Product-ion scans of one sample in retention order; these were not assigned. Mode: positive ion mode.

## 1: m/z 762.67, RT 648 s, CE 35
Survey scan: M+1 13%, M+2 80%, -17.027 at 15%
ms2 = [
    (290.9835, 4),
    (426.9062, 4),
    (458.6920, 6),
    (509.9672, 5),
    (510.6882, 21),
    (526.5692, 51),
    (542.5385, 5),
    (593.9603, 4),
    (594.6613, 34),
    (601.2149, 4),
    (610.4511, 21),
    (678.4212, 100),
    (679.1128, 3),
    (682.0740, 4),
    (694.4319, 3)
]

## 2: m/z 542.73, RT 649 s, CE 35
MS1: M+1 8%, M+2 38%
ms2 = [
    (290.7959, 11),
    (361.9074, 2),
    (422.1084, 4),
    (458.5236, 100),
    (524.0775, 5)
]

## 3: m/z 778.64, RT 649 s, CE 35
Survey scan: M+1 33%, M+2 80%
ms2 = [
    (290.7809, 2),
    (458.7175, 9),
    (526.0676, 4),
    (526.7093, 62),
    (542.0685, 10),
    (542.7278, 38),
    (610.4390, 43),
    (626.3460, 12),
    (693.8170, 14),
    (694.5076, 100)
]

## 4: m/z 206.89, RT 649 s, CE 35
ms2 = [
    (122.8732, 100)
]

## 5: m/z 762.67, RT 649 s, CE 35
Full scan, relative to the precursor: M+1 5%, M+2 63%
ms2 = [
    (426.4937, 6),
    (442.6545, 7),
    (510.5670, 21),
    (526.6232, 35),
    (542.6848, 2),
    (594.6275, 38),
    (610.5082, 20),
    (626.4767, 2),
    (678.3943, 100),
    (744.6751, 5),
    (751.7274, 2)
]

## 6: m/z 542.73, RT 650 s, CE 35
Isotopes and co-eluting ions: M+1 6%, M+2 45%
ms2 = [
    (290.7757, 7),
    (362.2506, 2),
    (374.4243, 4),
    (380.0709, 7),
    (422.2551, 6),
    (458.5336, 100),
    (524.2040, 15),
    (525.2993, 3)
]

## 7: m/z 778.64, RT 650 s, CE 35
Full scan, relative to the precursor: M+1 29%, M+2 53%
ms2 = [
    (290.8839, 3),
    (458.6656, 5),
    (526.5480, 44),
    (542.5355, 43),
    (610.4622, 58),
    (626.3416, 13),
    (694.3669, 100)
]

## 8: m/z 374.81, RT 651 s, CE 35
ms2 = [
    (195.9899, 6),
    (213.0031, 18),
    (223.2099, 2),
    (255.0708, 3),
    (290.7252, 100),
    (327.9775, 3),
    (340.2684, 2),
    (357.1355, 23)
]

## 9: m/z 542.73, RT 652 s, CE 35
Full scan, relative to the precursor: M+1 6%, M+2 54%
ms2 = [
    (290.8289, 9),
    (362.0169, 5),
    (380.3497, 4),
    (422.1678, 13),
    (458.5209, 100),
    (524.1906, 14)
]

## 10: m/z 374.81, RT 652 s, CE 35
ms2 = [
    (196.0168, 4),
    (213.1144, 10),
    (290.7358, 100),
    (357.2286, 12)
]

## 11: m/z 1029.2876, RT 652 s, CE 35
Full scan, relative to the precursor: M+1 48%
ms2 = [
    (687.3656, 4),
    (705.1390, 6),
    (706.3606, 2),
    (807.2014, 3),
    (849.2999, 22),
    (867.4149, 16),
    (902.5970, 2),
    (909.3788, 4),
    (939.3683, 10),
    (969.4705, 100),
    (1011.3990, 5)
]

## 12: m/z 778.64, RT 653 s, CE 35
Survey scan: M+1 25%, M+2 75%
ms2 = [
    (290.7903, 4),
    (442.6575, 9),
    (458.0474, 3),
    (458.6525, 7),
    (526.6112, 59),
    (542.5396, 45),
    (610.5814, 49),
    (625.8220, 2),
    (626.5404, 15),
    (694.3508, 100)
]

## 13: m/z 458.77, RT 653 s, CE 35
ms2 = [
    (206.7914, 11),
    (290.7247, 100),
    (374.6469, 27)
]

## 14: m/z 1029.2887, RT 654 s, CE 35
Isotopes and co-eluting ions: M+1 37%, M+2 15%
ms2 = [
    (687.4871, 8),
    (704.0977, 2),
    (705.2924, 13),
    (747.0795, 3),
    (829.5148, 3),
    (845.7200, 3),
    (849.3507, 17),
    (867.4100, 26),
    (908.9839, 8),
    (909.6508, 5),
    (939.3855, 10),
    (969.3096, 100),
    (970.3562, 4)
]

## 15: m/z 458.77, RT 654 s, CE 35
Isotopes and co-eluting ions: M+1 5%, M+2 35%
ms2 = [
    (206.7869, 9),
    (290.7321, 100)
]

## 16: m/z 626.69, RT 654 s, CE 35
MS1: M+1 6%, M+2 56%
ms2 = [
    (428.1758, 24),
    (430.4011, 8),
    (444.9906, 8),
    (458.8165, 31),
    (463.2292, 19),
    (464.3792, 24),
    (465.3264, 12),
    (490.6612, 9),
    (536.2518, 6),
    (537.4543, 11),
    (541.9633, 12),
    (542.6557, 100),
    (566.5676, 11),
    (580.4813, 5),
    (608.1516, 3),
    (609.5783, 17)
]

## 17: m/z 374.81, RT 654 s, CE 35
ms2 = [
    (193.8966, 2),
    (196.0965, 11),
    (213.1501, 34),
    (223.1079, 4),
    (290.7514, 100),
    (295.0295, 2),
    (314.9775, 5),
    (323.3728, 2),
    (328.3952, 4),
    (340.3307, 24),
    (357.2372, 42)
]

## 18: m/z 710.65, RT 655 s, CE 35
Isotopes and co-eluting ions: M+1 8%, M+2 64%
ms2 = [
    (387.0656, 4),
    (458.8163, 15),
    (473.2907, 2),
    (542.6086, 100),
    (549.2935, 2),
    (591.4344, 3),
    (621.1750, 5),
    (625.9128, 9),
    (626.5790, 17),
    (627.3794, 3),
    (693.3867, 4),
    (694.0735, 5)
]

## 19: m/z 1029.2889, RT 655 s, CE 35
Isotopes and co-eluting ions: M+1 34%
ms2 = [
    (687.2144, 6),
    (705.2708, 6),
    (849.3942, 32),
    (867.2894, 39),
    (909.3394, 8),
    (939.3177, 13),
    (969.3633, 100),
    (1011.3820, 6)
]

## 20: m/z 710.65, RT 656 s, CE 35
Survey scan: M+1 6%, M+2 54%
ms2 = [
    (290.7815, 5),
    (458.6443, 20),
    (542.5407, 100),
    (626.3284, 24)
]

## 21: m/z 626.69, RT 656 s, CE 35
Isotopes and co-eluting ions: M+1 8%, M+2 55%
ms2 = [
    (290.8091, 5),
    (325.9429, 3),
    (344.4058, 12),
    (375.2750, 6),
    (409.1697, 4),
    (415.1418, 5),
    (464.7209, 6),
    (465.3953, 10),
    (466.4844, 3),
    (474.8166, 8),
    (506.2852, 4),
    (512.9703, 4),
    (516.0004, 10),
    (520.6792, 3),
    (537.9835, 8),
    (542.1552, 100),
    (542.7790, 72),
    (554.6927, 2),
    (561.6132, 3),
    (566.0579, 2),
    (580.3810, 2),
    (595.6984, 7)
]

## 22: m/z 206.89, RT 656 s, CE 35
ms2 = [
    (88.9492, 42),
    (151.0869, 28),
    (158.1644, 20),
    (188.0214, 100),
    (191.2084, 51)
]

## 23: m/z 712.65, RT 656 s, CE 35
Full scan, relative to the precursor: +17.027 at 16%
ms2 = [
    (290.8882, 2),
    (376.7567, 4),
    (458.1643, 3),
    (458.7736, 15),
    (542.5750, 29),
    (544.5085, 100),
    (549.4270, 2),
    (550.3335, 6),
    (551.5515, 4),
    (562.1446, 2),
    (626.1258, 3),
    (627.7289, 9),
    (628.4645, 48),
    (631.3247, 4),
    (644.6071, 2),
    (666.2365, 4),
    (669.3519, 3),
    (695.4932, 3)
]

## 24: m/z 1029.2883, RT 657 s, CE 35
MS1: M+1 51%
ms2 = [
    (687.2531, 11),
    (688.3265, 3),
    (705.4491, 8),
    (837.8257, 2),
    (849.3556, 43),
    (850.4717, 21),
    (867.3545, 39),
    (868.3889, 17),
    (909.4174, 6),
    (910.4851, 3),
    (939.4052, 18),
    (940.3875, 9),
    (969.3707, 100),
    (970.3834, 51),
    (1011.3853, 14),
    (1012.4030, 3)
]

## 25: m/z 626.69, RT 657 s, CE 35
ms2 = [
    (211.0119, 5),
    (318.9938, 28),
    (370.2495, 17),
    (409.9825, 11),
    (446.3096, 27),
    (447.2042, 9),
    (458.6580, 57),
    (464.2565, 51),
    (465.0056, 10),
    (474.1074, 5),
    (495.1268, 9),
    (498.3025, 7),
    (500.5288, 21),
    (536.2805, 52),
    (538.5663, 11),
    (542.3759, 100),
    (543.1007, 11),
    (555.1695, 13),
    (565.0167, 13),
    (566.1498, 7),
    (580.0584, 17),
    (590.4366, 11),
    (608.1342, 46)
]

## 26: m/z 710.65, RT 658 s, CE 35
ms2 = [
    (290.8546, 2),
    (374.8940, 2),
    (386.8300, 5),
    (413.2318, 2),
    (428.8217, 2),
    (458.5154, 32),
    (541.9042, 6),
    (542.5164, 100),
    (548.2287, 3),
    (549.5083, 3),
    (561.5683, 3),
    (604.4597, 5),
    (623.9332, 2),
    (625.8660, 13),
    (626.5158, 16),
    (675.5621, 3),
    (687.1855, 4),
    (693.4946, 2)
]

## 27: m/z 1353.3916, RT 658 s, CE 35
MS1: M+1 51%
ms2 = [
    (1173.4773, 5),
    (1174.4934, 3),
    (1191.4121, 100),
    (1192.4069, 91),
    (1293.4287, 3),
    (1294.4668, 4)
]

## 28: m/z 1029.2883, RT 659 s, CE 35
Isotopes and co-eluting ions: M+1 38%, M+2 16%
ms2 = [
    (544.5688, 3),
    (546.5410, 5),
    (687.2708, 8),
    (688.4744, 3),
    (705.3202, 9),
    (706.4107, 2),
    (849.3817, 52),
    (850.3835, 25),
    (867.3390, 71),
    (868.4224, 51),
    (909.5769, 3),
    (910.4539, 3),
    (939.4213, 25),
    (940.1555, 8),
    (940.7731, 4),
    (969.3949, 100),
    (970.3054, 49),
    (1011.4362, 6),
    (1012.2484, 3)
]

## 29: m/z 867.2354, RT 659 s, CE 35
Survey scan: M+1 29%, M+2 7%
ms2 = [
    (292.9754, 3),
    (420.9601, 3),
    (442.0243, 2),
    (490.1996, 3),
    (495.4023, 4),
    (509.2994, 5),
    (525.5751, 4),
    (526.4536, 3),
    (530.7065, 2),
    (543.5225, 4),
    (544.3477, 5),
    (545.1835, 2),
    (558.8007, 4),
    (612.4903, 4),
    (669.2089, 3),
    (687.3570, 9),
    (701.3259, 3),
    (705.2750, 100),
    (720.2116, 8),
    (747.2650, 4),
    (758.2825, 3),
    (780.2980, 4),
    (782.5968, 16),
    (805.5188, 4),
    (807.2950, 54),
    (849.2691, 10)
]

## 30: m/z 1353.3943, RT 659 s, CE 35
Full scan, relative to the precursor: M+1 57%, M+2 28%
ms2 = [
    (1173.4027, 5),
    (1174.4528, 2),
    (1191.4204, 100),
    (1192.4646, 55),
    (1293.5095, 3)
]

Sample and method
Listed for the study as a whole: food metagenome, blank sample
Acquired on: LTQ-FT (Thermo Fisher Scientific)
This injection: food: Honey; organism: food metagenome
Project: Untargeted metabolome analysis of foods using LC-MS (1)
